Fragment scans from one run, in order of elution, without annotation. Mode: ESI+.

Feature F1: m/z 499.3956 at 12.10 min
[201.115,3]
[256.160,3]
[268.985,3]
[295.974,3]
[304.773,3]
[355.171,3]
[369.198,3]
[377.034,3]
[395.065,3]
[405.364,3]
[441.213,4]
[442.221,4]
[497.273,18]
[499.394,100]

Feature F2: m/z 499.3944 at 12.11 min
[183.088,3]
[185.896,2]
[187.981,4]
[210.869,3]
[215.127,3]
[259.969,2]
[285.952,2]
[372.716,2]
[377.212,4]
[441.215,8]
[442.251,3]
[481.784,3]
[497.276,15]
[499.394,100]

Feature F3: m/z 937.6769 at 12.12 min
[120.033,4]
[136.077,5]
[146.984,4]
[205.050,4]
[257.239,4]
[264.844,4]
[325.189,5]
[367.005,6]
[434.870,4]
[520.268,4]
[604.283,5]
[683.148,5]
[690.530,5]
[937.679,100]

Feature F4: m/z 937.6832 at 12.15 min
[126.113,5]
[180.129,5]
[213.220,5]
[239.125,5]
[281.150,5]
[306.000,7]
[350.945,6]
[422.219,5]
[435.374,5]
[476.292,5]
[716.445,5]
[931.743,5]
[933.738,5]
[937.680,100]

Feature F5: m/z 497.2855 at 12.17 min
[113.003,6]
[222.917,6]
[230.912,6]
[235.059,7]
[326.256,6]
[329.253,9]
[411.783,7]
[415.121,8]
[435.183,6]
[441.224,16]
[442.228,11]
[443.223,7]
[459.263,8]
[497.284,100]

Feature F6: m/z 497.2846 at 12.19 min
[104.111,4]
[125.138,5]
[206.913,4]
[325.011,4]
[327.021,4]
[364.169,5]
[385.163,7]
[396.126,5]
[402.370,4]
[421.031,5]
[441.226,32]
[442.226,8]
[466.250,6]
[497.285,100]

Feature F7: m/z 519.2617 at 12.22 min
[173.110,4]
[195.068,3]
[251.050,10]
[251.137,6]
[298.975,4]
[307.110,11]
[326.123,4]
[351.019,3]
[357.018,4]
[363.171,10]
[364.173,5]
[365.178,3]
[438.124,7]
[519.261,100]

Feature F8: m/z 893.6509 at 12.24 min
[48.065,3]
[119.075,2]
[131.108,3]
[142.935,2]
[184.077,2]
[201.118,2]
[208.006,2]
[215.136,2]
[258.250,2]
[302.093,3]
[416.055,3]
[417.228,3]
[668.112,2]
[893.651,100]

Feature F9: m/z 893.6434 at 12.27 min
[102.088,3]
[123.134,3]
[166.096,2]
[169.197,3]
[184.075,3]
[287.154,3]
[293.304,2]
[341.201,3]
[461.924,2]
[519.262,3]
[601.072,3]
[756.742,3]
[889.381,2]
[893.643,100]

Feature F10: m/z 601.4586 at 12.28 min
[133.085,5]
[295.169,5]
[301.134,4]
[343.150,5]
[343.341,4]
[344.218,4]
[356.999,5]
[395.058,4]
[427.137,6]
[429.280,5]
[473.968,4]
[476.333,4]
[504.079,5]
[601.460,100]

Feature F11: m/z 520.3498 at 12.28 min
[226.922,31]
[240.917,24]
[251.043,47]
[254.919,39]
[281.120,24]
[289.169,31]
[294.994,22]
[307.109,97]
[328.976,28]
[333.187,27]
[342.031,27]
[363.168,100]
[364.169,28]
[439.130,24]

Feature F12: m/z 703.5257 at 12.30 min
[184.015,3]
[184.071,16]
[293.219,3]
[300.152,3]
[300.989,3]
[310.211,3]
[338.189,3]
[363.265,3]
[372.978,3]
[375.226,3]
[481.192,3]
[543.102,3]
[563.529,3]
[703.525,100]

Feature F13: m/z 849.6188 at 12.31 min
[119.093,3]
[138.052,3]
[167.943,3]
[174.999,3]
[214.223,3]
[281.083,3]
[326.166,3]
[495.264,3]
[515.451,3]
[519.254,4]
[661.612,4]
[662.605,4]
[767.222,4]
[849.618,100]

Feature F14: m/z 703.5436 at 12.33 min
[91.009,2]
[117.936,2]
[184.020,2]
[184.076,14]
[206.982,2]
[257.252,2]
[259.122,2]
[297.959,2]
[338.191,3]
[340.773,2]
[361.212,3]
[622.506,2]
[645.350,2]
[703.545,100]

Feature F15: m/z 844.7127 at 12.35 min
[111.119,50]
[177.121,41]
[184.082,100]
[184.899,47]
[219.164,65]
[241.260,49]
[257.257,95]
[285.293,42]
[374.260,41]
[403.358,37]
[656.600,38]
[659.630,44]
[661.648,40]
[844.717,73]

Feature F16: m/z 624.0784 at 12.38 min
[394.000,4]
[476.027,3]
[478.023,7]
[540.044,14]
[558.056,6]
[622.074,100]

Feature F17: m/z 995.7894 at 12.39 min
[123.051,8]
[150.952,12]
[244.105,8]
[258.273,10]
[302.308,8]
[318.274,10]
[348.942,8]
[519.291,9]
[542.007,9]
[543.859,9]
[571.897,8]
[648.394,9]
[665.267,8]
[995.789,100]

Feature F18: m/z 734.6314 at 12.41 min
[184.088,100]
[185.092,7]
[252.288,9]
[264.290,15]
[265.267,7]
[272.275,11]
[282.302,30]
[283.307,15]
[300.315,14]
[536.544,10]
[554.555,51]
[555.563,32]
[572.575,20]
[573.574,15]

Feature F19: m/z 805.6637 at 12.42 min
[147.008,3]
[184.087,16]
[195.119,4]
[284.834,5]
[297.032,3]
[323.201,3]
[323.294,3]
[369.114,4]
[409.857,3]
[661.651,4]
[662.657,4]
[743.108,3]
[789.419,3]
[805.667,100]

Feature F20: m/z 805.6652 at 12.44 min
[131.098,2]
[184.089,8]
[184.119,2]
[185.090,3]
[282.300,2]
[301.314,2]
[309.215,2]
[360.364,2]
[387.243,2]
[448.760,3]
[546.386,2]
[605.589,3]
[625.563,2]
[805.668,100]

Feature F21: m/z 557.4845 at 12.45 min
[97.110,3]
[121.113,3]
[144.952,3]
[175.039,3]
[203.998,3]
[228.866,3]
[245.886,3]
[257.102,4]
[284.026,3]
[293.300,3]
[406.352,3]
[519.308,3]
[536.722,3]
[557.484,100]

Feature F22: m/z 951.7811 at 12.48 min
[104.115,4]
[115.028,3]
[169.207,3]
[258.157,3]
[271.179,4]
[284.015,4]
[441.163,4]
[493.788,4]
[551.845,3]
[699.304,3]
[853.791,5]
[886.474,3]
[939.554,4]
[951.780,100]

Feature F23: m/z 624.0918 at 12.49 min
[394.007,4]
[416.011,3]
[456.028,3]
[476.036,3]
[478.034,5]
[540.056,12]
[558.068,5]
[622.087,100]

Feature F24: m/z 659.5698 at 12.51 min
[136.074,4]
[158.979,3]
[166.009,3]
[167.094,3]
[184.905,3]
[187.093,3]
[204.029,3]
[264.294,3]
[321.276,4]
[323.277,3]
[380.220,3]
[389.333,3]
[530.155,3]
[659.570,100]

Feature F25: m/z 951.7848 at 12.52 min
[293.287,5]
[326.218,5]
[362.205,6]
[409.227,6]
[434.361,6]
[591.877,5]
[626.414,5]
[628.809,5]
[645.573,7]
[689.605,5]
[810.243,5]
[874.474,6]
[880.239,6]
[951.785,100]

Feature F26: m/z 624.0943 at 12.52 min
[394.009,3]
[478.035,5]
[540.058,15]
[558.071,5]
[622.090,100]

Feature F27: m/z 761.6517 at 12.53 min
[125.012,7]
[184.091,100]
[185.092,15]
[577.570,5]
[758.629,3]
[761.648,69]

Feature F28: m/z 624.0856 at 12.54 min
[394.004,5]
[456.024,4]
[476.034,4]
[478.029,8]
[540.050,15]
[558.062,6]
[622.081,100]

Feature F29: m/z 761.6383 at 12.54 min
[184.088,100]
[185.092,12]
[219.968,3]
[577.562,3]
[761.637,96]

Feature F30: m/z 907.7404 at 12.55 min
[257.273,5]
[283.042,6]
[283.196,4]
[284.046,4]
[284.157,3]
[293.242,3]
[306.004,6]
[411.162,3]
[425.875,3]
[494.986,3]
[504.705,3]
[636.590,3]
[776.814,3]
[907.740,100]

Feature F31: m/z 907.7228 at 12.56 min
[110.912,3]
[164.021,3]
[208.146,3]
[210.948,3]
[274.108,3]
[283.035,4]
[283.066,3]
[305.996,5]
[463.414,3]
[500.759,3]
[567.241,3]
[648.979,3]
[663.103,3]
[907.724,100]

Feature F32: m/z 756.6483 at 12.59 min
[99.087,12]
[146.988,10]
[173.141,9]
[184.082,100]
[185.896,9]
[250.834,9]
[257.258,22]
[258.260,9]
[275.147,9]
[315.292,15]
[315.314,14]
[337.154,9]
[415.181,10]
[562.029,9]

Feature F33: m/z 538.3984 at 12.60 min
[117.099,11]
[179.006,12]
[255.166,11]
[288.224,12]
[289.171,18]
[301.001,11]
[318.816,12]
[337.034,11]
[366.004,11]
[383.060,13]
[399.301,13]
[413.308,11]
[497.293,22]
[538.398,100]

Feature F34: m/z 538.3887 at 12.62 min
[133.092,15]
[153.003,14]
[157.017,13]
[168.026,15]
[207.883,14]
[242.948,14]
[268.960,17]
[270.949,14]
[289.191,15]
[301.169,12]
[397.126,12]
[433.271,13]
[497.291,26]
[538.390,100]

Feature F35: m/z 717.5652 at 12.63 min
[184.077,37]
[264.277,20]
[282.285,33]
[300.295,28]
[318.304,19]
[459.513,12]
[518.514,15]
[520.526,19]
[538.533,54]
[539.538,32]
[556.546,22]
[575.618,12]
[640.860,14]
[717.566,100]

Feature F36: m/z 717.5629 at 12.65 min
[162.912,4]
[184.078,9]
[217.038,4]
[264.271,4]
[282.288,7]
[300.297,12]
[319.334,7]
[538.530,9]
[539.533,8]
[556.537,7]
[557.546,7]
[715.401,6]
[715.811,4]
[717.564,100]

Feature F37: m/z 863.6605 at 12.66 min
[157.176,3]
[175.121,3]
[197.087,4]
[299.986,4]
[302.290,3]
[361.000,3]
[411.388,4]
[440.391,3]
[501.199,3]
[605.565,3]
[666.515,4]
[667.502,6]
[675.642,7]
[863.663,100]

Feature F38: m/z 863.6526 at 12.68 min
[161.947,3]
[184.073,3]
[200.997,3]
[202.128,3]
[205.169,3]
[259.172,3]
[270.228,3]
[302.275,3]
[368.909,3]
[522.531,4]
[563.423,3]
[663.341,3]
[860.528,3]
[863.652,100]

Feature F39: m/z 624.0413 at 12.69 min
[455.994,3]
[475.999,3]
[477.995,5]
[540.012,12]
[558.023,5]
[622.037,100]

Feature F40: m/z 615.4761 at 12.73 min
[98.972,8]
[170.061,7]
[270.990,8]
[272.937,7]
[301.212,9]
[303.192,7]
[307.092,8]
[336.210,7]
[339.247,12]
[383.037,8]
[414.929,8]
[486.382,7]
[569.002,7]
[615.478,100]

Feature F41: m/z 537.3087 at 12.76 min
[184.899,12]
[218.100,10]
[252.157,10]
[287.962,10]
[311.000,10]
[326.923,10]
[349.036,10]
[377.699,11]
[495.325,11]
[497.258,10]
[507.440,11]
[535.312,11]
[535.384,10]
[537.307,100]

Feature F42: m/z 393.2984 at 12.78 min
[66.072,6]
[131.003,6]
[149.023,100]
[150.026,10]
[156.981,12]
[174.991,7]
[177.008,8]
[184.069,7]
[187.026,10]
[188.003,7]
[189.008,7]
[198.999,12]
[310.180,7]
[393.299,8]

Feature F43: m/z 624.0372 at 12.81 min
[393.971,4]
[455.990,3]
[475.996,3]
[477.991,5]
[540.009,11]
[558.020,4]
[622.033,100]

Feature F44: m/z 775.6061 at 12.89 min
[135.114,10]
[169.161,9]
[184.077,60]
[184.129,12]
[265.279,9]
[299.968,9]
[338.309,9]
[339.298,26]
[342.780,9]
[606.563,10]
[617.319,10]
[690.497,9]
[773.636,9]
[775.602,100]

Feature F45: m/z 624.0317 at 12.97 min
[393.969,4]
[455.987,4]
[475.992,5]
[477.987,6]
[540.006,14]
[558.016,4]
[622.028,100]

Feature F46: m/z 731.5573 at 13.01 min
[121.103,5]
[125.000,5]
[184.072,100]
[185.072,9]
[216.870,5]
[271.126,6]
[340.299,5]
[353.262,7]
[377.237,6]
[487.870,6]
[545.504,6]
[669.490,6]
[677.824,5]
[731.556,51]

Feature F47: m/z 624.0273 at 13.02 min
[393.967,5]
[475.988,4]
[477.985,4]
[540.000,13]
[558.009,5]
[622.023,100]

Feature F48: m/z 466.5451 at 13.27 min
[145.023,8]
[150.081,9]
[157.020,8]
[162.906,8]
[165.173,8]
[169.020,8]
[171.031,9]
[174.995,10]
[184.894,19]
[341.202,8]
[342.210,8]
[356.700,10]
[379.221,9]
[466.544,100]

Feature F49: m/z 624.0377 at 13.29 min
[393.973,4]
[475.997,4]
[477.993,6]
[540.010,15]
[558.020,5]
[622.034,100]

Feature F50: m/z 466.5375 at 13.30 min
[126.970,10]
[165.129,11]
[175.076,9]
[191.008,9]
[200.014,12]
[209.013,10]
[214.254,15]
[229.054,10]
[239.101,9]
[242.286,9]
[275.108,9]
[317.970,10]
[464.434,9]
[466.537,100]

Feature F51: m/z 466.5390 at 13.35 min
[169.025,9]
[173.018,12]
[185.036,10]
[188.999,10]
[220.181,12]
[226.915,11]
[240.269,10]
[289.115,10]
[301.151,10]
[306.995,10]
[317.990,10]
[324.338,9]
[340.181,9]
[466.539,100]

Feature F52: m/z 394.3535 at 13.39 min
[122.877,1]
[133.980,1]
[134.099,20]
[135.101,2]
[153.021,1]
[156.991,1]
[176.987,1]
[184.072,2]
[195.074,1]
[281.221,1]
[322.259,4]
[323.267,7]
[324.267,3]
[394.353,100]

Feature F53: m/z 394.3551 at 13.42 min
[106.068,1]
[134.099,14]
[135.103,2]
[322.260,3]
[323.267,4]
[324.269,1]
[394.355,100]

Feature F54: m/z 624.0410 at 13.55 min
[393.975,3]
[455.993,3]
[475.999,3]
[477.994,5]
[540.012,13]
[558.023,4]
[622.037,100]

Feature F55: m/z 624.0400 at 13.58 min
[475.997,3]
[477.993,5]
[540.011,12]
[558.022,4]
[622.036,100]

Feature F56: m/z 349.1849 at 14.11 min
[101.074,9]
[135.080,12]
[139.069,8]
[153.054,10]
[175.030,12]
[179.037,11]
[179.144,8]
[205.156,9]
[210.080,11]
[233.153,10]
[259.205,9]
[289.189,11]
[347.120,9]
[349.181,100]

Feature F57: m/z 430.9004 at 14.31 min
[158.960,40]
[172.113,17]
[226.950,16]
[244.163,15]
[286.829,15]
[290.161,15]
[293.200,19]
[325.193,14]
[327.216,15]
[341.742,14]
[428.231,16]
[428.377,100]
[429.247,14]
[429.379,40]

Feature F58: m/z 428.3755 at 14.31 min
[87.055,7]
[148.112,6]
[169.207,6]
[184.882,6]
[228.153,7]
[233.064,6]
[255.064,6]
[273.137,5]
[310.174,6]
[327.223,6]
[385.177,6]
[413.348,10]
[426.398,8]
[428.375,100]

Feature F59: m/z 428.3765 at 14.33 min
[148.980,7]
[158.961,11]
[184.882,6]
[186.052,6]
[225.066,7]
[226.947,7]
[231.057,7]
[309.095,6]
[327.218,7]
[340.954,6]
[345.188,8]
[413.359,7]
[426.244,7]
[428.378,100]

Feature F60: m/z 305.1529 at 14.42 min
[104.006,9]
[109.062,10]
[122.103,10]
[124.086,8]
[148.093,11]
[149.094,10]
[151.017,9]
[167.992,11]
[194.863,9]
[212.243,8]
[232.162,7]
[263.166,8]
[266.095,12]
[305.153,100]

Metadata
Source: Homo sapiens
Instrument: maXis
Preparation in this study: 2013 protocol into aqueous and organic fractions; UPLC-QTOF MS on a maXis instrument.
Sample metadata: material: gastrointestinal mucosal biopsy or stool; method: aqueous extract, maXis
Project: Human dataset
